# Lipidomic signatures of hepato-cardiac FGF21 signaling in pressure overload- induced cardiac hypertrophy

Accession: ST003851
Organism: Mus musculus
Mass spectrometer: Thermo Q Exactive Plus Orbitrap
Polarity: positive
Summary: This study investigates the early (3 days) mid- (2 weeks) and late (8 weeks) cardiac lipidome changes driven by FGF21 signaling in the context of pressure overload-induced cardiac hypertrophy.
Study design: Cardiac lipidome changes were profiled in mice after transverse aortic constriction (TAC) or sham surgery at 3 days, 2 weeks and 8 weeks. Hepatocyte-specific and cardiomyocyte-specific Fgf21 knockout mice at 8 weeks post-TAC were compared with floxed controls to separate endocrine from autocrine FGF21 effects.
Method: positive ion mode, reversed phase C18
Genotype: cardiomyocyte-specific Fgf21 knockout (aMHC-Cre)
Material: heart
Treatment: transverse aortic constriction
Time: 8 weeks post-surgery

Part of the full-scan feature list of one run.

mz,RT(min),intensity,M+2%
200.1838,9.85,5.0e5,-
281.2223,9.85,4.9e5,-
816.5525,9.89,1.0e6,-
322.2126,9.89,5.8e5,-
224.1869,9.92,4.9e5,-
307.2492,9.92,4.3e5,-
909.6706,9.95,9.3e5,-
190.1593,9.95,7.2e5,-
778.5550,9.95,6.1e5,-
817.6444,9.95,5.8e5,-
279.1815,9.95,4.5e5,-
178.0865,9.95,4.5e5,-
792.5533,9.98,6.2e5,-
162.1122,9.98,6.2e5,-
171.1130,9.98,5.1e5,-
213.1235,9.98,5.0e5,-
262.1550,9.98,4.6e5,-
275.1754,9.98,4.6e5,-
261.2154,10.01,5.8e5,-
253.2216,10.04,6.5e5,-
275.1866,10.04,4.8e5,-
307.2016,10.04,4.4e5,-
223.1555,10.07,4.4e5,-
218.1542,10.10,5.4e5,-
228.1497,10.14,6.3e5,-
320.2809,10.14,5.0e5,-
262.1995,10.17,5.3e5,-
800.5577,10.20,7.5e5,-
293.1972,10.20,5.7e5,-
245.1942,10.20,4.7e5,-
661.4935,10.20,4.3e5,-
396.3322,10.23,4.9e5,-
705.5199,10.23,4.9e5,-
193.0974,10.26,5.0e5,-
304.2020,10.26,4.8e5,-
256.1908,10.26,4.7e5,-
152.1265,10.26,4.4e5,-
170.1371,10.26,4.1e5,-
790.5756,10.29,6.7e5,-
880.6217,10.32,4.5e5,-
307.2016,10.35,4.6e5,-
236.2121,10.38,5.0e5,-
242.1500,10.38,4.7e5,-
202.1803,10.42,5.0e5,-
157.0973,10.42,4.2e5,-
784.5812,10.45,8.2e5,-
253.2104,10.45,5.2e5,-
820.5863,10.48,6.0e5,-
252.1820,10.48,5.4e5,-
200.1839,10.51,5.9e5,-
285.1809,10.51,5.2e5,-
573.4411,10.54,4.4e5,-
843.6597,10.57,8.8e5,-
750.5417,10.57,6.0e5,-
212.1476,10.57,4.5e5,-
307.2491,10.63,4.8e5,-
279.1815,10.66,4.0e5,-
826.5731,10.76,4.9e5,-
317.2336,10.76,4.7e5,-
162.1126,10.79,5.8e5,-
661.4935,10.79,4.7e5,-
238.1074,10.82,5.8e5,-
617.4673,10.82,4.8e5,-
275.1754,10.82,4.2e5,-
151.1120,10.82,3.9e5,-
268.2382,10.85,5.4e5,-
283.2380,10.85,4.5e5,-
180.1578,10.85,4.1e5,-
152.0708,10.85,4.0e5,-
243.1857,10.91,4.7e5,-
223.1555,10.91,4.5e5,-
242.2056,10.94,6.7e5,-
221.2014,10.94,4.3e5,-
236.1397,10.94,4.3e5,-
255.1815,10.98,6.1e5,-
340.3939,11.01,4.6e5,-
171.1130,11.01,4.4e5,-
610.5413,11.04,8.2e5,-
730.5757,11.04,7.0e5,-
331.2493,11.04,4.8e5,-
291.2543,11.07,6.6e5,-
261.2424,11.07,5.0e5,-
307.2015,11.07,4.4e5,-
280.2211,11.07,4.0e5,-
864.6488,11.10,5.6e5,-
223.1554,11.26,4.9e5,-
228.1344,11.26,4.2e5,-
239.1583,11.29,5.2e5,-
259.1653,11.29,4.2e5,-
636.5569,11.32,9.7e5,-
304.2020,11.32,5.6e5,-
275.1754,11.32,5.0e5,-
160.0970,11.32,3.8e5,-
761.6546,11.35,9.7e5,-
265.1658,11.35,4.7e5,-
244.2020,11.38,6.7e5,-
178.1076,11.38,5.2e5,-
307.2128,11.38,4.5e5,-
617.4673,11.38,4.3e5,-
768.5527,11.41,9.3e5,-
224.1869,11.41,5.2e5,-
193.0974,11.41,4.4e5,-
295.2603,11.50,4.4e5,-
181.1449,11.54,4.4e5,-
213.1235,11.57,6.1e5,-
293.2447,11.57,5.6e5,-
180.1133,11.57,5.5e5,-
152.1265,11.57,5.0e5,-
245.1761,11.57,4.7e5,-
275.1754,11.57,4.4e5,-
265.1659,11.60,4.5e5,-
236.2121,11.60,4.5e5,-
162.1126,11.63,7.4e5,-
230.1864,11.63,4.4e5,-
236.1397,11.63,4.3e5,-
796.5863,11.69,9.1e5,-
253.2386,11.69,6.4e5,-
155.1545,11.72,5.8e5,-
307.2016,11.72,4.6e5,-
795.6362,11.75,9.4e5,-
184.0737,11.75,8.9e5,-
831.6963,11.78,7.1e5,-
265.2101,11.82,5.1e5,-
221.2014,11.82,4.7e5,-
228.1344,11.82,4.3e5,-
209.2014,11.88,4.2e5,-
284.1969,11.91,4.4e5,-
259.1653,11.91,4.0e5,-
279.1816,11.94,5.6e5,-
170.1290,11.94,4.1e5,-
228.1497,11.97,5.2e5,-
252.1788,11.97,4.7e5,-
159.1129,12.00,5.6e5,-
230.1864,12.00,4.8e5,-
211.1555,12.00,4.6e5,-
236.1948,12.00,4.5e5,-
252.1820,12.03,5.8e5,-
162.1119,12.10,5.9e5,-
254.1499,12.10,5.0e5,-
197.1844,12.10,4.1e5,-
162.1125,12.19,6.9e5,-
202.1188,12.19,5.3e5,-
181.1449,12.19,4.4e5,-
275.1754,12.22,4.7e5,-
283.2380,12.22,4.3e5,-
185.2014,12.25,6.3e5,-
331.2492,12.25,5.4e5,-
268.2382,12.28,4.6e5,-
919.6911,12.31,5.1e5,-
157.1700,12.34,6.3e5,-
262.2027,12.34,4.9e5,-
319.2606,12.34,4.5e5,-
280.2383,12.34,3.9e5,-
239.1583,12.38,4.4e5,-
259.1653,12.38,4.3e5,-
188.1647,12.38,3.9e5,-
180.1578,12.41,5.2e5,-
320.2809,12.41,4.9e5,-
880.6217,12.41,4.7e5,-
159.1211,12.41,4.7e5,-
308.1969,12.41,4.6e5,-
162.1028,12.41,4.6e5,-
304.2020,12.41,4.3e5,-
705.5196,12.41,4.2e5,-
183.1573,12.44,4.9e5,-
748.6225,12.47,6.0e5,-
272.2122,12.47,4.2e5,-
238.1799,12.47,3.9e5,-
170.1290,12.53,4.4e5,-
157.0973,12.53,4.2e5,-
181.1449,12.56,4.8e5,-
198.1967,12.56,4.3e5,-
265.2101,12.59,5.7e5,-
266.1975,12.62,7.9e5,-
233.1286,12.62,4.7e5,-
252.1788,12.62,4.6e5,-
211.1555,12.62,4.5e5,-
243.1857,12.65,5.1e5,-
193.1612,12.69,5.0e5,-
295.2604,12.69,4.4e5,-
704.5595,12.75,7.3e5,-
197.2015,12.75,6.3e5,-
263.1947,12.75,5.0e5,-
256.1656,12.75,4.8e5,-
245.1761,12.78,4.2e5,-
269.1761,12.84,5.4e5,-
284.1968,12.84,4.6e5,-
231.1605,12.93,4.2e5,-
310.2239,13.00,4.5e5,-
308.1968,13.00,4.1e5,-
543.3834,13.03,7.0e5,-
279.1815,13.03,4.8e5,-
173.1076,13.06,6.2e5,-
171.1130,13.06,5.1e5,-
188.1647,13.06,4.4e5,-
617.4672,13.09,7.5e5,-
256.1908,13.09,5.0e5,-
239.1583,13.12,5.9e5,-
590.4270,13.12,5.5e5,-
666.6406,13.15,9.0e5,-
